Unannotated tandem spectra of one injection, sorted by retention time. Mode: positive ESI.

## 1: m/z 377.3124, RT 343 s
- 142.0543 : 10
- 149.1094 : 9
- 157.0791 : 100
- 158.0816 : 11
- 159.0946 : 48
- 171.0962 : 9
- 183.0969 : 14
- 195.0976 : 12
- 197.1151 : 13
- 209.1139 : 12
- 223.1307 : 11
- 235.1326 : 14
- 249.1484 : 21
- 250.1553 : 18
- 251.1638 : 19
- 252.1723 : 13
- 375.2959 : 29
- 377.3129 : 50

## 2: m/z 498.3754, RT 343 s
- 144.0797 : 4
- 162.0900 : 3
- 236.1336 : 100
- 237.1373 : 12
- 408.4176 : 2
- 480.3643 : 12
- 481.3678 : 4
- 495.3066 : 2
- 498.3755 : 57

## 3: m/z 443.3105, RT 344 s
- 105.0427 : 35
- 107.0582 : 25
- 133.0768 : 25
- 135.0568 : 32
- 145.0780 : 24
- 147.0936 : 35
- 153.0691 : 32
- 157.0791 : 26
- 183.0958 : 29
- 197.1135 : 35
- 211.1311 : 50
- 215.1270 : 25
- 221.1018 : 100
- 265.1451 : 24
- 267.1596 : 24
- 391.2931 : 62
- 409.3058 : 28
- 443.3112 : 39

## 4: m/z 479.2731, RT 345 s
- 229.0682 : 4
- 325.2032 : 20
- 326.2080 : 4
- 337.2650 : 1
- 353.1992 : 17
- 354.2027 : 5
- 355.2137 : 1
- 369.2007 : 2
- 371.2112 : 56
- 372.2148 : 13
- 373.2202 : 2
- 399.2976 : 1
- 430.2781 : 1
- 447.2805 : 2
- 463.3130 : 4
- 477.2979 : 3
- 477.3301 : 3
- 479.2726 : 100

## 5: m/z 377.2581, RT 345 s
- 109.0736 : 5
- 119.0568 : 5
- 130.9796 : 6
- 157.0803 : 13
- 183.0983 : 6
- 208.1061 : 5
- 211.1320 : 7
- 222.1193 : 5
- 223.1306 : 5
- 236.1422 : 8
- 249.1458 : 12
- 250.1570 : 6
- 251.1608 : 10
- 337.1954 : 8
- 338.2031 : 7
- 375.2358 : 8
- 375.2927 : 12
- 377.2570 : 100

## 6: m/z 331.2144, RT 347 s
- 107.0574 : 6
- 121.0775 : 3
- 135.0564 : 4
- 137.0270 : 4
- 149.1139 : 5
- 159.0572 : 5
- 161.0388 : 8
- 175.0914 : 4
- 195.1082 : 4
- 203.0860 : 5
- 209.1121 : 4
- 225.1433 : 5
- 227.1290 : 5
- 255.0733 : 4
- 265.1418 : 3
- 311.0432 : 4
- 329.2062 : 4
- 331.2141 : 100

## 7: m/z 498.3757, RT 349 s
- 144.0790 : 5
- 236.1338 : 100
- 237.1368 : 12
- 408.4116 : 6
- 479.4879 : 2
- 480.3640 : 14
- 481.3687 : 4
- 482.3758 : 2
- 495.3063 : 3
- 498.3750 : 57

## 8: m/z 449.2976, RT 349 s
- 70.0393 : 2
- 84.0522 : 2
- 121.0780 : 2
- 145.0795 : 1
- 163.0916 : 2
- 172.9683 : 2
- 175.1316 : 2
- 237.1394 : 2
- 382.3040 : 2
- 389.2674 : 2
- 413.2928 : 2
- 415.2989 : 2
- 431.2787 : 2
- 435.2900 : 2
- 446.2728 : 3
- 446.3269 : 3
- 447.2814 : 47
- 449.2979 : 100

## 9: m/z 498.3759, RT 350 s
- 144.0786 : 4
- 162.0922 : 2
- 236.1338 : 100
- 237.1371 : 11
- 314.1026 : 2
- 408.4131 : 6
- 479.4908 : 2
- 480.3646 : 13
- 481.3687 : 4
- 495.3036 : 4
- 496.5139 : 2
- 498.3756 : 58

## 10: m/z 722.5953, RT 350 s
- 120.9410 : 2
- 144.0795 : 2
- 236.1347 : 10
- 442.3484 : 6
- 443.3493 : 2
- 460.3590 : 37
- 461.3615 : 13
- 480.3648 : 4
- 481.3702 : 2
- 498.3741 : 12
- 499.3797 : 4
- 585.4172 : 3
- 599.5080 : 4
- 621.4841 : 5
- 622.4852 : 3
- 719.4619 : 5
- 720.4671 : 3
- 722.5944 : 100

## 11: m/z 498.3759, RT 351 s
- 144.0796 : 5
- 236.1336 : 100
- 237.1369 : 12
- 408.4119 : 8
- 409.4182 : 2
- 479.4880 : 3
- 480.3659 : 11
- 481.3677 : 4
- 495.3047 : 4
- 496.5152 : 2
- 498.3754 : 56

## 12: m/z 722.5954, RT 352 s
- 120.9404 : 3
- 236.1335 : 11
- 249.1338 : 4
- 442.3469 : 7
- 460.3584 : 41
- 461.3643 : 13
- 480.3671 : 3
- 481.3696 : 3
- 498.3754 : 15
- 499.3767 : 5
- 585.4153 : 7
- 599.5014 : 6
- 600.5052 : 3
- 621.4855 : 7
- 622.4866 : 4
- 719.5059 : 11
- 720.5104 : 8
- 722.5956 : 100

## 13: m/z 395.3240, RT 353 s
- 69.0381 : 41
- 157.0791 : 87
- 159.0952 : 50
- 169.0800 : 41
- 183.0978 : 45
- 185.1135 : 40
- 197.1149 : 52
- 199.1298 : 73
- 209.1142 : 40
- 211.1308 : 100
- 213.1465 : 52
- 223.1321 : 37
- 225.1479 : 43
- 249.1491 : 40
- 251.1651 : 80
- 253.1804 : 62
- 375.2953 : 45
- 377.3118 : 46

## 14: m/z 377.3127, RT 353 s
- 107.0590 : 7
- 121.0755 : 5
- 142.0547 : 10
- 149.1096 : 11
- 155.0641 : 5
- 157.0793 : 100
- 158.0830 : 15
- 159.0951 : 53
- 160.0999 : 8
- 171.0964 : 8
- 197.1134 : 8
- 211.1289 : 5
- 237.1481 : 5
- 249.1486 : 8
- 250.1557 : 7
- 251.1647 : 7
- 375.2969 : 15
- 377.3122 : 64

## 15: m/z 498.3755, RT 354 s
- 144.0793 : 6
- 162.0913 : 3
- 236.1337 : 100
- 237.1371 : 13
- 337.2266 : 3
- 408.4135 : 8
- 479.4868 : 3
- 480.3656 : 14
- 481.3685 : 4
- 495.3087 : 4
- 496.3106 : 2
- 498.3750 : 65

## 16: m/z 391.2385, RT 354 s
- 69.0383 : 3
- 83.0556 : 3
- 157.0791 : 8
- 183.0972 : 6
- 195.0978 : 6
- 207.1002 : 3
- 209.1143 : 4
- 211.1297 : 5
- 221.1153 : 4
- 223.1313 : 5
- 234.1252 : 3
- 235.1329 : 5
- 249.1485 : 12
- 250.1555 : 9
- 251.1653 : 4
- 359.2117 : 3
- 375.2963 : 11
- 391.2383 : 100

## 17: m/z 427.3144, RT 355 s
- 69.0378 : 6
- 83.0555 : 6
- 107.0585 : 7
- 163.1270 : 9
- 173.0757 : 9
- 187.0917 : 6
- 225.1116 : 11
- 227.1267 : 14
- 245.1371 : 7
- 251.1293 : 8
- 267.1613 : 16
- 283.1556 : 9
- 284.1649 : 22
- 285.1722 : 100
- 286.1772 : 22
- 391.2921 : 8
- 409.3036 : 51
- 410.3073 : 19

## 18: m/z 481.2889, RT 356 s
- 355.2157 : 46
- 356.2190 : 12
- 373.2261 : 1
- 479.3061 : 1
- 481.2884 : 100

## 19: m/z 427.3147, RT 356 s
- 159.0963 : 5
- 163.1270 : 10
- 187.0924 : 8
- 225.1114 : 5
- 227.1266 : 9
- 251.1286 : 8
- 265.1458 : 5
- 267.1608 : 18
- 283.1549 : 5
- 284.1642 : 26
- 285.1723 : 100
- 286.1759 : 21
- 321.2112 : 5
- 339.2226 : 7
- 391.2915 : 9
- 409.3035 : 60
- 410.3069 : 17
- 427.3095 : 5

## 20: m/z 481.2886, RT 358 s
- 355.2157 : 46
- 356.2190 : 11
- 357.2226 : 2
- 373.2266 : 1
- 394.3972 : 1
- 438.3354 : 1
- 479.3098 : 4
- 481.2879 : 100

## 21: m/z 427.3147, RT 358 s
- 107.0579 : 49
- 145.0777 : 48
- 157.0811 : 53
- 161.0748 : 58
- 169.0806 : 50
- 173.0777 : 54
- 183.0973 : 63
- 189.0728 : 100
- 197.1142 : 50
- 223.1337 : 44
- 249.1508 : 44
- 255.1589 : 56
- 265.1457 : 95
- 283.1555 : 65
- 285.1707 : 86
- 389.2755 : 49
- 409.2999 : 56
- 425.2988 : 72

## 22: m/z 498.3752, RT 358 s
- 144.0783 : 4
- 236.1340 : 100
- 237.1375 : 10
- 408.4143 : 8
- 409.4185 : 2
- 479.4906 : 5
- 480.3635 : 12
- 481.3665 : 4
- 495.3054 : 2
- 496.5171 : 4
- 498.3755 : 56

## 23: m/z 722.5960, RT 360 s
- 120.9418 : 2
- 144.0798 : 2
- 236.1338 : 12
- 237.1382 : 2
- 442.3481 : 5
- 460.3591 : 36
- 461.3602 : 11
- 480.3669 : 4
- 498.3752 : 11
- 499.3798 : 4
- 599.5028 : 5
- 600.5080 : 2
- 621.4853 : 7
- 622.4904 : 5
- 719.5048 : 5
- 720.4735 : 2
- 720.5061 : 3
- 722.5950 : 100

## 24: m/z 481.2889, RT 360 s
- 236.1365 : 1
- 337.2610 : 3
- 355.2162 : 46
- 356.2202 : 11
- 357.2300 : 2
- 373.2301 : 2
- 394.3972 : 3
- 407.2845 : 2
- 436.3134 : 2
- 443.2461 : 2
- 461.2126 : 1
- 463.2782 : 1
- 463.3127 : 1
- 478.2591 : 1
- 478.2953 : 2
- 478.3350 : 2
- 479.3085 : 21
- 481.2881 : 100

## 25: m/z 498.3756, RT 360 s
- 144.0786 : 5
- 236.1337 : 100
- 237.1371 : 11
- 408.4146 : 5
- 479.4901 : 2
- 480.3643 : 12
- 481.3659 : 3
- 482.3791 : 2
- 495.3394 : 6
- 496.3443 : 3
- 498.3752 : 59

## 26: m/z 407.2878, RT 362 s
- 173.0755 : 29
- 183.0977 : 23
- 197.1134 : 12
- 199.0936 : 100
- 200.0975 : 17
- 209.1152 : 17
- 213.1092 : 15
- 225.1107 : 12
- 227.1273 : 17
- 237.1116 : 82
- 238.1152 : 13
- 263.1286 : 29
- 264.1363 : 19
- 265.1446 : 54
- 266.1482 : 11
- 281.1408 : 23
- 389.2762 : 28
- 407.2884 : 44

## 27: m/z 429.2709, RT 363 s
- 133.0769 : 7
- 147.0940 : 5
- 157.0780 : 7
- 159.0956 : 8
- 173.0753 : 9
- 185.1140 : 6
- 191.0895 : 5
- 239.1645 : 7
- 267.1591 : 10
- 285.1724 : 31
- 286.1743 : 9
- 289.1054 : 7
- 391.2929 : 9
- 392.2924 : 6
- 409.3051 : 6
- 411.3217 : 8
- 427.3021 : 8
- 429.2710 : 100

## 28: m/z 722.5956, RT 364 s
- 120.9408 : 2
- 144.0789 : 2
- 236.1337 : 13
- 442.3487 : 5
- 443.3506 : 3
- 460.3584 : 38
- 461.3604 : 12
- 480.3639 : 4
- 498.3760 : 14
- 499.3817 : 4
- 599.5039 : 5
- 600.5046 : 4
- 621.4835 : 7
- 622.4877 : 4
- 633.4313 : 7
- 719.4742 : 3
- 720.4850 : 3
- 722.5952 : 100

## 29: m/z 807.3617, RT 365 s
- 135.0180 : 22
- 146.9606 : 21
- 184.0538 : 100
- 236.1318 : 27
- 247.0816 : 53
- 359.1371 : 65
- 365.0955 : 50
- 463.3119 : 44
- 471.1926 : 27
- 498.3769 : 86
- 499.3805 : 25
- 583.2505 : 22
- 621.4863 : 25
- 719.5057 : 27
- 723.4835 : 28
- 804.5566 : 31
- 805.5532 : 27
- 807.3585 : 31

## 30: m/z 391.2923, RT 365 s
- 157.0790 : 26
- 195.0971 : 22
- 209.1147 : 33
- 213.1107 : 23
- 221.1145 : 25
- 232.1086 : 23
- 233.1161 : 24
- 235.1330 : 23
- 247.1330 : 62
- 248.1389 : 29
- 249.1489 : 100
- 250.1552 : 37
- 261.1498 : 17
- 265.1447 : 33
- 267.1602 : 18
- 373.2812 : 20
- 375.2963 : 46
- 391.2914 : 25

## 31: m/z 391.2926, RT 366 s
- 69.0379 : 24
- 157.0792 : 50
- 183.0939 : 23
- 195.0991 : 30
- 197.1146 : 24
- 207.0991 : 22
- 209.1149 : 42
- 223.1322 : 29
- 235.1304 : 36
- 247.1335 : 77
- 248.1371 : 24
- 249.1484 : 100
- 250.1557 : 55
- 251.1637 : 51
- 265.1454 : 34
- 267.1611 : 25
- 375.2978 : 81
- 391.2935 : 22

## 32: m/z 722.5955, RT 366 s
- 120.9402 : 2
- 144.0777 : 2
- 236.1353 : 11
- 442.3494 : 6
- 460.3590 : 39
- 461.3629 : 10
- 462.3644 : 2
- 480.3624 : 4
- 498.3754 : 14
- 499.3786 : 4
- 599.5020 : 7
- 600.5032 : 3
- 621.4860 : 9
- 622.4893 : 4
- 623.4885 : 2
- 719.4617 : 4
- 720.4622 : 3
- 722.5952 : 100

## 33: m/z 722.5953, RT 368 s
- 120.9412 : 3
- 144.0790 : 2
- 236.1330 : 12
- 442.3469 : 5
- 460.3594 : 35
- 461.3614 : 10
- 462.3662 : 2
- 480.3637 : 3
- 498.3757 : 11
- 499.3790 : 4
- 599.5008 : 7
- 600.5035 : 4
- 621.4850 : 12
- 622.4874 : 7
- 623.4940 : 2
- 719.4678 : 4
- 720.4681 : 4
- 722.5947 : 100

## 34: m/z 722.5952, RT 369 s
- 95.0572 : 2
- 120.9403 : 4
- 236.1335 : 11
- 442.3485 : 5
- 460.3580 : 38
- 461.3639 : 12
- 462.3624 : 3
- 480.3645 : 4
- 498.3752 : 14
- 499.3787 : 4
- 599.5032 : 9
- 600.5070 : 6
- 621.4846 : 12
- 622.4893 : 8
- 623.4878 : 2
- 719.4679 : 6
- 720.4741 : 4
- 722.5956 : 100

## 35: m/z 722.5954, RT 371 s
- 120.9418 : 4
- 144.0784 : 2
- 236.1335 : 13
- 442.3488 : 5
- 443.3509 : 2
- 460.3580 : 40
- 461.3630 : 12
- 462.3660 : 2
- 480.3643 : 4
- 498.3753 : 14
- 499.3778 : 4
- 599.5029 : 10
- 600.5042 : 6
- 621.4857 : 15
- 622.4877 : 6
- 719.4696 : 7
- 720.4697 : 4
- 722.5939 : 100

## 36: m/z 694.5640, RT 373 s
- 158.0593 : 31
- 176.0708 : 10
- 194.0835 : 43
- 263.2236 : 19
- 337.2632 : 25
- 340.2746 : 43
- 341.2781 : 10
- 364.2759 : 53
- 365.2785 : 16
- 432.3268 : 48
- 433.3312 : 13
- 456.3257 : 29
- 457.3309 : 10
- 599.5024 : 100
- 600.5055 : 23
- 691.4975 : 32
- 692.4963 : 14
- 694.5613 : 39

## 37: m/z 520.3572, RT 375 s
- 104.0796 : 3
- 109.0773 : 2
- 184.0538 : 30
- 337.2634 : 7
- 338.2647 : 2
- 417.2919 : 15
- 418.2970 : 5
- 426.2915 : 3
- 433.2866 : 100
- 434.2898 : 36
- 435.2981 : 11
- 436.3076 : 3
- 461.2810 : 4
- 463.2750 : 4
- 477.2954 : 2
- 480.3050 : 3
- 517.3836 : 3
- 520.3569 : 21

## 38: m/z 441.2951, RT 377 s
- 93.0423 : 14
- 107.0583 : 31
- 109.0375 : 27
- 121.0788 : 18
- 135.0933 : 15
- 145.0788 : 14
- 147.0931 : 18
- 149.1095 : 100
- 150.1140 : 18
- 163.1274 : 19
- 173.0749 : 15
- 183.0995 : 15
- 191.0866 : 34
- 199.1303 : 16
- 219.1924 : 22
- 245.1388 : 24
- 315.2216 : 85
- 316.2227 : 30

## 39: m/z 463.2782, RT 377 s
- 131.0223 : 1
- 355.2155 : 38
- 356.2193 : 10
- 373.2310 : 1
- 399.2597 : 3
- 400.2618 : 1
- 427.2916 : 1
- 431.2868 : 4
- 432.2885 : 1
- 445.3026 : 14
- 446.3065 : 4
- 463.2791 : 100

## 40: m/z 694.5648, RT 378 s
- 148.0741 : 13
- 158.0604 : 51
- 176.0713 : 18
- 194.0835 : 90
- 263.2231 : 22
- 315.2209 : 32
- 337.2632 : 28
- 340.2758 : 66
- 364.2763 : 100
- 365.2778 : 26
- 414.3137 : 15
- 432.3262 : 92
- 433.3302 : 29
- 456.3274 : 46
- 575.5047 : 15
- 599.5024 : 91
- 600.5048 : 33
- 694.5627 : 64

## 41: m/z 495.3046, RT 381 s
- 144.0796 : 1
- 162.0913 : 1
- 236.1335 : 33
- 237.1373 : 2
- 355.2155 : 23
- 356.2181 : 5
- 373.2274 : 1
- 406.3963 : 1
- 408.4146 : 7
- 409.4202 : 1
- 463.2751 : 1
- 479.4936 : 3
- 480.3624 : 5
- 480.4929 : 1
- 481.3667 : 1
- 493.3266 : 2
- 493.3831 : 7
- 495.3041 : 100

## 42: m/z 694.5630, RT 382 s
- 148.0742 : 19
- 158.0592 : 63
- 176.0723 : 26
- 194.0842 : 87
- 263.2224 : 21
- 337.2638 : 27
- 340.2755 : 72
- 341.2788 : 18
- 364.2757 : 100
- 365.2804 : 24
- 432.3260 : 87
- 433.3287 : 21
- 438.3167 : 14
- 456.3270 : 37
- 575.5030 : 16
- 599.5027 : 100
- 600.5061 : 28
- 694.5627 : 56

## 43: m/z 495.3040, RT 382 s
- 144.0786 : 2
- 163.0526 : 1
- 236.1340 : 30
- 237.1379 : 2
- 355.2154 : 26
- 356.2199 : 6
- 373.2280 : 1
- 406.4005 : 2
- 408.4140 : 6
- 409.4183 : 2
- 463.2778 : 1
- 477.4708 : 1
- 479.4935 : 2
- 480.3643 : 4
- 480.4924 : 1
- 481.3672 : 1
- 493.3299 : 1
- 495.3041 : 100

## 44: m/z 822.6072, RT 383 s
- 236.1345 : 13
- 243.0815 : 11
- 463.3138 : 30
- 464.3156 : 7
- 465.3309 : 10
- 480.3644 : 9
- 495.3031 : 8
- 498.3754 : 100
- 499.3783 : 31
- 505.3241 : 13
- 523.3338 : 8
- 541.3471 : 18
- 565.3481 : 11
- 735.5422 : 61
- 736.5438 : 28
- 763.5365 : 10
- 803.5823 : 10
- 822.6071 : 50

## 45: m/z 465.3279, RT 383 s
- 81.0385 : 7
- 105.0426 : 8
- 235.1282 : 5
- 249.1512 : 7
- 279.1210 : 5
- 319.1567 : 6
- 321.1763 : 8
- 345.2453 : 5
- 355.2147 : 8
- 357.2349 : 16
- 359.2625 : 8
- 380.3779 : 9
- 401.3120 : 7
- 405.2738 : 8
- 445.3005 : 8
- 447.3214 : 5
- 463.3128 : 100
- 465.3252 : 81

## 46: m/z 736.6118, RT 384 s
- 144.0789 : 2
- 236.1337 : 14
- 237.1376 : 1
- 456.3651 : 7
- 457.3686 : 2
- 474.3753 : 39
- 475.3782 : 11
- 476.3832 : 2
- 480.3644 : 5
- 481.3690 : 2
- 498.3759 : 15
- 499.3789 : 5
- 500.3785 : 1
- 599.5026 : 4
- 600.5074 : 1
- 734.5959 : 3
- 736.6111 : 100

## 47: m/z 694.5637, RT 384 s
- 148.0749 : 20
- 158.0595 : 50
- 176.0715 : 20
- 194.0838 : 87
- 263.2237 : 14
- 337.2640 : 28
- 340.2753 : 64
- 341.2788 : 17
- 364.2760 : 100
- 365.2796 : 25
- 414.3140 : 12
- 432.3263 : 87
- 433.3292 : 28
- 456.3274 : 41
- 575.5007 : 16
- 599.5024 : 81
- 600.5059 : 30
- 694.5641 : 55

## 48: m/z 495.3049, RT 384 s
- 144.0791 : 3
- 162.0903 : 2
- 236.1335 : 68
- 237.1353 : 4
- 355.2155 : 56
- 356.2193 : 15
- 357.2188 : 2
- 373.2290 : 2
- 406.3943 : 3
- 407.4032 : 1
- 408.4145 : 12
- 409.4193 : 4
- 477.4779 : 2
- 479.4857 : 5
- 480.3642 : 10
- 493.3202 : 3
- 495.3047 : 100

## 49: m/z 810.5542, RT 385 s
- 184.0551 : 32
- 207.9792 : 14
- 331.1815 : 12
- 463.3119 : 22
- 495.3049 : 23
- 496.3082 : 7
- 509.3159 : 8
- 668.4540 : 8
- 720.5103 : 10
- 723.4840 : 100
- 724.4827 : 51
- 725.4888 : 13
- 727.5112 : 20
- 728.5215 : 10
- 807.5238 : 19
- 807.5884 : 19
- 808.5900 : 25
- 810.5483 : 23

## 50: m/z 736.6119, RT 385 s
- 144.0785 : 2
- 162.0917 : 1
- 236.1338 : 15
- 237.1382 : 2
- 456.3643 : 6
- 457.3656 : 2
- 474.3752 : 40
- 475.3789 : 11
- 476.3803 : 2
- 480.3656 : 5
- 481.3692 : 1
- 498.3756 : 16
- 499.3794 : 5
- 500.3833 : 1
- 599.5031 : 4
- 600.5076 : 1
- 734.5961 : 2
- 736.6113 : 100

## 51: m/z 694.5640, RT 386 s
- 148.0738 : 16
- 158.0590 : 74
- 176.0722 : 25
- 194.0831 : 99
- 263.2238 : 20
- 337.2641 : 26
- 340.2750 : 79
- 341.2792 : 19
- 364.2762 : 100
- 365.2796 : 27
- 432.3260 : 98
- 433.3301 : 27
- 456.3291 : 47
- 457.3307 : 19
- 575.5009 : 18
- 599.5037 : 78
- 600.5065 : 20
- 694.5638 : 71

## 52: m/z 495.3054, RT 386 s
- 144.0784 : 4
- 162.0925 : 1
- 163.0517 : 2
- 236.1336 : 68
- 237.1374 : 5
- 337.2664 : 1
- 353.2366 : 2
- 355.2158 : 62
- 356.2186 : 19
- 357.2247 : 3
- 373.2310 : 2
- 406.3989 : 2
- 408.4144 : 13
- 409.4189 : 3
- 479.4903 : 5
- 480.3633 : 7
- 493.3239 : 4
- 495.3051 : 100

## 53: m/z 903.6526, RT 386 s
- 184.0536 : 11
- 429.2712 : 11
- 437.1971 : 4
- 463.3110 : 17
- 464.3194 : 6
- 465.3302 : 6
- 477.3316 : 100
- 478.3329 : 28
- 479.2053 : 5
- 479.2819 : 7
- 479.3409 : 13
- 495.3044 : 29
- 496.3143 : 6
- 497.3206 : 5
- 599.4974 : 5
- 603.5272 : 4
- 844.5905 : 5
- 901.5811 : 5

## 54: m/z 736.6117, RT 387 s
- 144.0787 : 2
- 162.0910 : 1
- 236.1340 : 14
- 237.1374 : 1
- 456.3653 : 6
- 457.3672 : 2
- 474.3755 : 39
- 475.3789 : 12
- 476.3817 : 2
- 480.3654 : 4
- 481.3709 : 1
- 498.3758 : 14
- 499.3795 : 4
- 500.3835 : 1
- 599.5020 : 3
- 600.5074 : 1
- 734.5974 : 1
- 736.6116 : 100

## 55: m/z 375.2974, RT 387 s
- 157.0797 : 39
- 158.0830 : 10
- 181.0811 : 9
- 195.0977 : 30
- 197.1139 : 15
- 208.1074 : 13
- 209.1145 : 34
- 211.1317 : 13
- 221.1173 : 18
- 222.1264 : 10
- 223.1301 : 36
- 234.1239 : 15
- 235.1317 : 44
- 236.1361 : 17
- 249.1485 : 87
- 250.1554 : 76
- 251.1627 : 40
- 375.2961 : 100

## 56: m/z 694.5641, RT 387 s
- 148.0741 : 22
- 158.0592 : 59
- 176.0714 : 27
- 194.0839 : 79
- 337.2640 : 20
- 340.2752 : 68
- 341.2791 : 16
- 364.2762 : 100
- 365.2796 : 24
- 414.3148 : 16
- 432.3264 : 79
- 433.3305 : 27
- 456.3261 : 39
- 457.3271 : 16
- 575.5002 : 17
- 599.5027 : 58
- 600.5053 : 18
- 694.5637 : 52

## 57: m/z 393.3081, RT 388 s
- 157.0781 : 44
- 175.0908 : 21
- 181.0818 : 16
- 183.0956 : 18
- 195.0971 : 50
- 197.1143 : 18
- 207.0967 : 15
- 208.1059 : 19
- 209.1151 : 36
- 223.1294 : 38
- 234.1234 : 28
- 235.1319 : 68
- 247.1342 : 22
- 249.1485 : 77
- 250.1551 : 100
- 251.1627 : 36
- 375.2967 : 74
- 376.2961 : 18

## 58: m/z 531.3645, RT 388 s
- 119.0567 : 1
- 195.0792 : 6
- 209.0616 : 2
- 234.1427 : 2
- 235.1146 : 1
- 236.1332 : 9
- 251.1155 : 2
- 305.2295 : 1
- 365.0971 : 2
- 402.2381 : 2
- 411.3138 : 1
- 412.3208 : 1
- 447.2662 : 2
- 496.3673 : 3
- 528.3259 : 2
- 529.3463 : 7
- 529.4069 : 2
- 531.3627 : 100

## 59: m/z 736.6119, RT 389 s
- 144.0794 : 2
- 162.0919 : 1
- 184.0538 : 1
- 236.1344 : 14
- 237.1373 : 2
- 456.3642 : 6
- 457.3671 : 2
- 474.3753 : 38
- 475.3787 : 12
- 476.3812 : 2
- 480.3648 : 5
- 481.3683 : 1
- 498.3762 : 16
- 499.3802 : 5
- 500.3820 : 1
- 599.5035 : 3
- 734.5923 : 1
- 736.6112 : 100

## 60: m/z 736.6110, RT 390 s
- 144.0788 : 2
- 162.0911 : 1
- 236.1338 : 14
- 237.1369 : 1
- 456.3639 : 5
- 457.3671 : 1
- 474.3748 : 38
- 475.3779 : 11
- 476.3808 : 2
- 480.3645 : 4
- 481.3679 : 1
- 498.3758 : 15
- 499.3795 : 5
- 500.3846 : 1
- 599.5013 : 2
- 734.5992 : 1
- 736.6109 : 100

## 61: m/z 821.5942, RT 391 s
- 236.1350 : 10
- 243.0827 : 36
- 267.0833 : 16
- 285.0956 : 20
- 480.3624 : 12
- 498.3746 : 79
- 499.3777 : 24
- 505.3257 : 62
- 506.3257 : 15
- 523.3352 : 36
- 524.3351 : 12
- 541.3461 : 39
- 542.3513 : 11
- 565.3470 : 39
- 803.5797 : 28
- 804.5844 : 18
- 818.6910 : 10
- 821.5913 : 100

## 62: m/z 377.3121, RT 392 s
- 93.0405 : 5
- 107.0588 : 8
- 142.0546 : 10
- 149.1100 : 7
- 155.0628 : 6
- 157.0795 : 100
- 158.0832 : 11
- 159.0952 : 54
- 160.0983 : 9
- 171.0953 : 9
- 183.0965 : 5
- 197.1134 : 6
- 249.1494 : 10
- 250.1577 : 6
- 251.1638 : 5
- 252.1714 : 5
- 375.2959 : 21
- 377.3119 : 58

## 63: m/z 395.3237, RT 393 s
- 69.0374 : 42
- 83.0558 : 38
- 143.0620 : 33
- 157.0797 : 52
- 183.0975 : 39
- 197.1137 : 41
- 199.1296 : 39
- 209.1137 : 46
- 211.1311 : 98
- 213.1473 : 44
- 223.1310 : 47
- 225.1469 : 40
- 249.1488 : 54
- 250.1559 : 47
- 251.1649 : 72
- 253.1804 : 61
- 375.2965 : 100
- 377.3112 : 35

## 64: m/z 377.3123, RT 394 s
- 81.0398 : 6
- 107.0576 : 6
- 142.0541 : 8
- 149.1099 : 10
- 157.0790 : 100
- 158.0825 : 10
- 159.0950 : 58
- 160.0976 : 9
- 171.0959 : 12
- 197.1136 : 6
- 209.1151 : 6
- 249.1485 : 10
- 250.1548 : 9
- 251.1660 : 8
- 252.1712 : 5
- 253.1781 : 7
- 375.2956 : 20
- 377.3118 : 77

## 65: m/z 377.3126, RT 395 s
- 93.0426 : 7
- 107.0577 : 10
- 109.0735 : 7
- 149.1106 : 13
- 157.0792 : 100
- 158.0821 : 17
- 159.0955 : 69
- 160.0985 : 11
- 163.1298 : 7
- 171.0954 : 14
- 183.0976 : 10
- 197.1102 : 6
- 209.1148 : 10
- 237.1488 : 8
- 251.1624 : 8
- 313.1664 : 7
- 375.2975 : 11
- 377.3125 : 69

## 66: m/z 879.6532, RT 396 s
- 95.0567 : 9
- 184.0536 : 8
- 283.0067 : 100
- 284.0141 : 15
- 437.1805 : 15
- 451.3131 : 86
- 452.3182 : 41
- 453.3131 : 9
- 575.4951 : 16
- 576.5070 : 13
- 599.4993 : 40
- 600.5076 : 27
- 621.4841 : 11
- 741.4502 : 13
- 758.5886 : 11
- 763.4269 : 15
- 877.5859 : 8
- 877.7316 : 20

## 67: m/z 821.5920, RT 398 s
- 124.0136 : 13
- 243.0829 : 22
- 267.0853 : 20
- 285.0972 : 15
- 498.3743 : 16
- 505.3249 : 54
- 506.3303 : 19
- 523.3350 : 34
- 524.3401 : 18
- 541.3469 : 30
- 542.3517 : 15
- 547.3381 : 8
- 565.3455 : 33
- 566.3522 : 11
- 803.5803 : 44
- 804.5833 : 18
- 818.6896 : 11
- 821.5913 : 100

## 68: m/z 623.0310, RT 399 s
- 289.9291 : 6
- 331.9431 : 8
- 333.9364 : 4
- 351.9507 : 5
- 393.9637 : 12
- 413.9706 : 13
- 415.9659 : 12
- 455.9829 : 21
- 457.9783 : 4
- 475.9895 : 16
- 477.9850 : 34
- 478.9824 : 5
- 540.0038 : 78
- 541.0079 : 9
- 558.0162 : 24
- 620.4124 : 6
- 621.4751 : 6
- 623.0309 : 100

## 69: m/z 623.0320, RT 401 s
- 331.9453 : 7
- 351.9518 : 5
- 353.9425 : 5
- 393.9636 : 19
- 395.9586 : 5
- 413.9713 : 11
- 415.9626 : 9
- 455.9800 : 19
- 475.9894 : 16
- 477.9849 : 33
- 540.0035 : 87
- 541.0089 : 6
- 558.0134 : 30
- 620.4110 : 15
- 620.9111 : 12
- 621.4114 : 10
- 621.4635 : 6
- 623.0323 : 100

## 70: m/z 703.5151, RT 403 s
- 116.0452 : 11
- 172.0754 : 13
- 208.0989 : 22
- 276.2563 : 24
- 277.2617 : 6
- 340.2775 : 6
- 354.2926 : 8
- 365.1039 : 5
- 367.2352 : 9
- 377.2218 : 8
- 378.2245 : 7
- 378.2923 : 7
- 423.2626 : 9
- 446.3419 : 53
- 470.3439 : 27
- 502.4609 : 6
- 701.5008 : 11
- 703.5122 : 100

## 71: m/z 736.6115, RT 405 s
- 144.0789 : 2
- 162.0914 : 1
- 163.9868 : 1
- 236.1338 : 14
- 237.1371 : 2
- 456.3640 : 6
- 457.3660 : 2
- 474.3751 : 39
- 475.3790 : 11
- 476.3816 : 2
- 480.3647 : 4
- 481.3682 : 1
- 498.3763 : 15
- 499.3801 : 5
- 575.5042 : 1
- 597.4848 : 1
- 734.5983 : 1
- 736.6112 : 100

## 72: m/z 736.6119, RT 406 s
- 120.9400 : 1
- 144.0792 : 2
- 163.9867 : 3
- 236.1342 : 14
- 237.1381 : 2
- 456.3640 : 6
- 457.3682 : 2
- 474.3755 : 40
- 475.3791 : 12
- 476.3810 : 2
- 480.3655 : 5
- 481.3689 : 1
- 498.3763 : 16
- 499.3782 : 5
- 575.5027 : 2
- 597.4846 : 2
- 695.4622 : 1
- 736.6115 : 100

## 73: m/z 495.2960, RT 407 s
- 144.0785 : 4
- 236.1335 : 92
- 237.1368 : 5
- 408.4133 : 9
- 409.4169 : 3
- 479.4878 : 3
- 480.3657 : 10
- 481.3722 : 4
- 495.2965 : 100

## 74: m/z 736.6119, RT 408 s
- 120.9409 : 2
- 144.0792 : 2
- 163.9869 : 4
- 236.1341 : 12
- 456.3642 : 6
- 457.3680 : 2
- 474.3753 : 38
- 475.3789 : 10
- 476.3806 : 2
- 480.3645 : 4
- 481.3675 : 1
- 498.3762 : 15
- 499.3799 : 5
- 575.5026 : 3
- 597.4855 : 3
- 598.4876 : 1
- 695.4630 : 2
- 736.6116 : 100

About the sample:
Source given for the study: Several mushrooms species
Acquired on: impact HD
Material: mushroom fruiting body tissue
Setting: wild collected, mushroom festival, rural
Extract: methanol
Title: Mount Pisgah Mushrooms 2019 Samples
Keywords: Mushrooms, Mount Pisgah
